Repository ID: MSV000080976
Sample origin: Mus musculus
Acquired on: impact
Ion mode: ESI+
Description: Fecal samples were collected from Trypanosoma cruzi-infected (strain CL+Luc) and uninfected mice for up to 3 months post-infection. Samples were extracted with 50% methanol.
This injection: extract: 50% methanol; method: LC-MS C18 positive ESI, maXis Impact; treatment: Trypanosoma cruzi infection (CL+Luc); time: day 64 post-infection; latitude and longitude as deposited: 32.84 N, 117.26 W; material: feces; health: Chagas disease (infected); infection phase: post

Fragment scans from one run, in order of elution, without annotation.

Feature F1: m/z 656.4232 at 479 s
103.0430 : 24
115.0787 : 12
117.0947 : 56
175.1352 : 29
233.1766 : 17
313.1988 : 21
331.2127 : 13
361.1859 : 22
389.2535 : 12
419.2252 : 22
447.2913 : 16
477.2679 : 16
535.3105 : 23
593.3500 : 23
627.4155 : 22
627.9122 : 12
651.3857 : 27
656.4218 : 999

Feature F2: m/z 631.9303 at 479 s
99.0847 : 311
103.0423 : 549
108.0892 : 303
117.0947 : 977
118.0973 : 243
157.1038 : 347
157.1255 : 345
175.1337 : 999
233.1790 : 301
313.1983 : 258
331.2070 : 212
375.1971 : 409
389.2534 : 316
433.2402 : 317
491.2839 : 360
605.4062 : 268
605.9190 : 222
606.4111 : 218

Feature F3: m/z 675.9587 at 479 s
87.0496 : 219
103.0424 : 229
115.0787 : 151
117.0953 : 379
157.1082 : 113
175.1342 : 395
186.1265 : 143
233.1756 : 258
313.2017 : 192
331.2072 : 165
405.2083 : 140
463.2574 : 130
579.3341 : 245
671.9549 : 187
672.4485 : 999
672.9503 : 538
673.4550 : 212
674.4362 : 197

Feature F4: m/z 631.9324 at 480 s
87.0489 : 426
99.0840 : 276
103.0433 : 509
115.0777 : 309
117.0939 : 999
157.1243 : 331
175.1357 : 839
186.1277 : 252
233.1769 : 303
331.2137 : 303
375.2004 : 577
389.2486 : 248
433.2403 : 302
491.2833 : 369
549.3218 : 310
605.4094 : 669
607.3638 : 355
628.4227 : 294

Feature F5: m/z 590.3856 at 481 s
87.0491 : 22
117.0947 : 72
131.0732 : 99
133.0895 : 25
175.1355 : 32
313.1994 : 29
389.2562 : 44
447.2876 : 34
505.3359 : 33
532.6874 : 64
554.3721 : 407
554.8767 : 289
555.3781 : 91
555.8732 : 39
587.4120 : 34
587.5478 : 37
588.3879 : 23
590.3840 : 999

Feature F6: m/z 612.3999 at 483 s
87.0487 : 20
115.0798 : 13
117.0589 : 34
117.0936 : 36
157.1256 : 16
175.1370 : 28
279.2310 : 14
313.2016 : 17
389.2159 : 26
389.2511 : 15
447.2480 : 17
505.3331 : 13
563.3592 : 13
583.3907 : 40
583.8992 : 26
584.3848 : 14
609.3972 : 14
612.3961 : 999

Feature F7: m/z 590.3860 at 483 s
87.0472 : 54
117.0945 : 101
131.0746 : 97
157.1239 : 38
175.1364 : 39
331.2117 : 46
411.3743 : 44
443.2659 : 37
505.3331 : 46
554.3727 : 265
554.8747 : 152
555.3702 : 63
590.3834 : 999

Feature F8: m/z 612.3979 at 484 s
99.0834 : 11
117.0949 : 42
157.1125 : 14
175.1348 : 34
186.1272 : 17
233.1786 : 13
279.2331 : 14
389.2183 : 24
389.2503 : 16
447.2567 : 21
447.2942 : 14
487.3267 : 11
505.3001 : 20
563.3474 : 18
583.3962 : 34
583.9023 : 17
584.3907 : 16
612.3970 : 999

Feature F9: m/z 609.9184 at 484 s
99.0854 : 301
117.0579 : 556
117.0929 : 539
175.1351 : 765
233.1775 : 599
291.2213 : 400
331.2119 : 392
389.2186 : 404
389.2494 : 414
390.2172 : 340
447.2561 : 368
505.2975 : 708
563.3464 : 433
583.3916 : 999
583.8952 : 744
584.3992 : 308
606.3922 : 310
606.9125 : 313

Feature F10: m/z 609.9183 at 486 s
115.0802 : 274
117.0570 : 305
117.0923 : 610
157.1259 : 519
175.1344 : 579
233.1766 : 411
326.2181 : 226
331.2058 : 314
389.2194 : 504
389.2500 : 456
390.2243 : 242
447.2588 : 477
505.3034 : 475
563.3460 : 370
583.3892 : 999
583.8927 : 935
606.4081 : 558
607.4121 : 412

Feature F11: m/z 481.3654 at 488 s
95.0902 : 29
165.0915 : 30
166.0943 : 29
187.0778 : 34
321.2764 : 57
399.3258 : 50
437.3018 : 29
447.2250 : 53
451.3545 : 42
479.2541 : 82
479.3116 : 261
479.3464 : 195
481.3655 : 999

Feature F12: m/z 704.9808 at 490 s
99.0850 : 239
103.0411 : 255
117.0949 : 728
157.1058 : 390
157.1242 : 349
175.1347 : 999
233.1795 : 305
347.1691 : 311
389.2523 : 315
405.2113 : 359
463.2545 : 340
521.2963 : 305
579.3394 : 389
637.3744 : 429
695.4183 : 517
696.4257 : 297
701.4727 : 823
701.9724 : 483

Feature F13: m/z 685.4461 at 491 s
103.0437 : 26
115.0785 : 18
117.0945 : 49
157.1067 : 25
157.1237 : 18
175.1360 : 50
233.1756 : 24
313.2019 : 19
361.1859 : 28
389.2510 : 29
419.2267 : 20
447.2968 : 25
477.2661 : 21
535.3073 : 26
593.3558 : 23
651.3931 : 20
656.4427 : 19
685.4446 : 999

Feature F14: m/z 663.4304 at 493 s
103.0441 : 23
117.0943 : 51
157.1080 : 16
175.1357 : 34
186.1271 : 19
233.1787 : 20
313.2014 : 14
331.2085 : 15
375.2008 : 29
389.2496 : 21
433.2420 : 29
447.2927 : 17
491.2820 : 27
549.3255 : 25
607.3663 : 22
634.4277 : 20
661.4617 : 24
663.4310 : 999

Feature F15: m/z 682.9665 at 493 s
103.0431 : 208
117.0945 : 676
147.0695 : 161
157.1055 : 183
157.1224 : 182
175.1349 : 466
205.1090 : 223
313.2017 : 198
361.1827 : 221
389.2510 : 233
419.2246 : 321
448.2982 : 161
593.3545 : 171
651.3916 : 237
656.9424 : 183
678.9564 : 170
679.4575 : 999
679.9581 : 416

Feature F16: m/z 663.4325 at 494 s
103.0439 : 19
115.0801 : 16
117.0948 : 49
157.1067 : 25
175.1353 : 30
186.1272 : 13
313.1977 : 14
371.2393 : 14
375.1990 : 24
389.2522 : 13
433.2422 : 27
447.2944 : 22
491.2831 : 22
549.3265 : 19
607.3658 : 23
634.4341 : 16
661.4542 : 20
663.4319 : 999

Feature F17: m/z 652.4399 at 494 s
103.0423 : 134
115.0787 : 93
117.0957 : 265
157.1275 : 80
175.1341 : 147
233.1769 : 106
337.2724 : 999
338.2782 : 204
375.2086 : 67
433.2402 : 124
491.2831 : 111
549.3268 : 99
596.0667 : 77
596.3909 : 77
648.9116 : 73
649.4177 : 80
649.9059 : 59
650.4125 : 116

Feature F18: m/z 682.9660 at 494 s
103.0438 : 91
117.0943 : 253
131.0737 : 73
157.1285 : 86
175.1354 : 177
233.1785 : 87
303.1447 : 66
331.2130 : 65
361.1821 : 81
389.2546 : 98
419.2263 : 83
535.3058 : 89
651.3970 : 114
652.4062 : 76
678.9606 : 185
679.4589 : 999
679.9629 : 567
680.4531 : 209

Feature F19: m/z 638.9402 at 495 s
115.0784 : 260
117.0575 : 373
117.0948 : 999
157.1087 : 281
157.1256 : 229
175.1345 : 725
233.1797 : 350
313.1981 : 281
371.2386 : 242
389.2533 : 327
447.2599 : 428
447.2968 : 388
505.2997 : 345
563.3392 : 249
612.4160 : 741
612.9169 : 407
621.3877 : 256
635.4220 : 297

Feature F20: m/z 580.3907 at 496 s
89.0650 : 198
115.0784 : 435
117.0950 : 999
133.0910 : 217
175.1341 : 593
186.1268 : 203
313.2003 : 387
314.2038 : 205
331.2102 : 265
389.2533 : 482
397.2220 : 210
429.2847 : 241
447.2901 : 652
448.2987 : 272
459.2831 : 215
505.3325 : 371
539.3042 : 496
577.3586 : 350

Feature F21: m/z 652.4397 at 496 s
99.0843 : 262
103.0445 : 311
108.0896 : 201
117.0948 : 657
133.0904 : 201
175.1353 : 250
291.2245 : 194
337.2718 : 999
375.1987 : 190
389.2540 : 217
419.2679 : 232
447.2948 : 210
593.3920 : 221
607.3688 : 212
648.9247 : 205
649.4057 : 550
649.9155 : 364
650.4191 : 246

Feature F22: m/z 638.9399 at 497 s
87.0484 : 312
99.0860 : 368
117.0579 : 309
117.0953 : 999
175.1358 : 846
233.1758 : 381
313.1997 : 340
331.1747 : 317
389.2163 : 624
389.2474 : 415
447.2692 : 366
505.3001 : 396
563.3449 : 437
612.4128 : 809
612.9171 : 765
613.4222 : 410
621.3748 : 450
635.4195 : 687

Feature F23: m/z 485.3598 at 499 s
483.3801 : 156
485.3584 : 999

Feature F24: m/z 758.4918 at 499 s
99.0836 : 21
108.0903 : 20
117.0946 : 83
157.1063 : 31
157.1283 : 24
175.1356 : 51
215.1505 : 21
233.1749 : 43
313.1980 : 30
389.2561 : 41
447.2915 : 33
449.2407 : 23
507.2752 : 21
565.3215 : 32
623.3615 : 34
681.4017 : 32
739.4516 : 31
758.4914 : 999

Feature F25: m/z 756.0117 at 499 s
99.0846 : 430
103.0415 : 299
108.0897 : 269
115.0787 : 267
117.0946 : 999
157.1051 : 292
157.1226 : 264
175.1350 : 911
186.1265 : 357
233.1763 : 391
333.1523 : 239
389.2522 : 330
447.2941 : 245
623.3630 : 245
681.4093 : 434
752.0024 : 272
752.5079 : 911
752.9975 : 324

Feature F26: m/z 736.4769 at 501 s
103.0438 : 33
115.0786 : 17
117.0944 : 58
157.1053 : 32
157.1249 : 25
175.1366 : 54
186.1267 : 28
233.1753 : 28
347.1689 : 19
389.2533 : 30
405.2118 : 29
447.2934 : 28
463.2520 : 23
521.2977 : 17
579.3372 : 30
637.3795 : 25
695.4202 : 21
736.4787 : 999

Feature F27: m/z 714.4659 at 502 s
99.0842 : 20
103.0429 : 21
117.0945 : 37
157.1078 : 30
175.1354 : 42
233.1781 : 25
313.1996 : 19
361.1852 : 17
389.2496 : 40
419.2243 : 19
447.2943 : 18
477.2707 : 25
505.3313 : 15
535.3098 : 27
593.3490 : 19
651.3925 : 26
709.4395 : 29
714.4656 : 999

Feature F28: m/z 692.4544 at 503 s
103.0432 : 22
117.0946 : 52
157.1233 : 23
175.1363 : 52
186.1275 : 16
233.1770 : 22
291.2161 : 13
313.1994 : 15
375.2022 : 23
389.2524 : 35
433.2417 : 24
447.2923 : 17
491.2853 : 24
549.3257 : 26
607.3681 : 27
663.4507 : 17
665.4064 : 24
692.4536 : 999

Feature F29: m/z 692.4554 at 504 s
103.0428 : 21
115.0800 : 15
117.0944 : 52
157.1084 : 24
161.0850 : 15
175.1351 : 34
186.1258 : 18
233.1786 : 22
313.1990 : 20
375.1987 : 20
389.2532 : 24
433.2412 : 31
447.2956 : 21
491.2842 : 22
549.3273 : 22
607.3685 : 26
665.4079 : 36
692.4528 : 999

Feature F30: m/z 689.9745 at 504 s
99.0847 : 317
103.0429 : 600
108.0921 : 289
117.0949 : 999
157.1071 : 400
175.1347 : 681
176.1431 : 316
186.1270 : 294
233.1761 : 634
375.1980 : 486
389.2553 : 417
433.2438 : 772
447.2950 : 574
491.2862 : 387
505.3383 : 323
549.3223 : 423
607.3698 : 456
665.4086 : 405
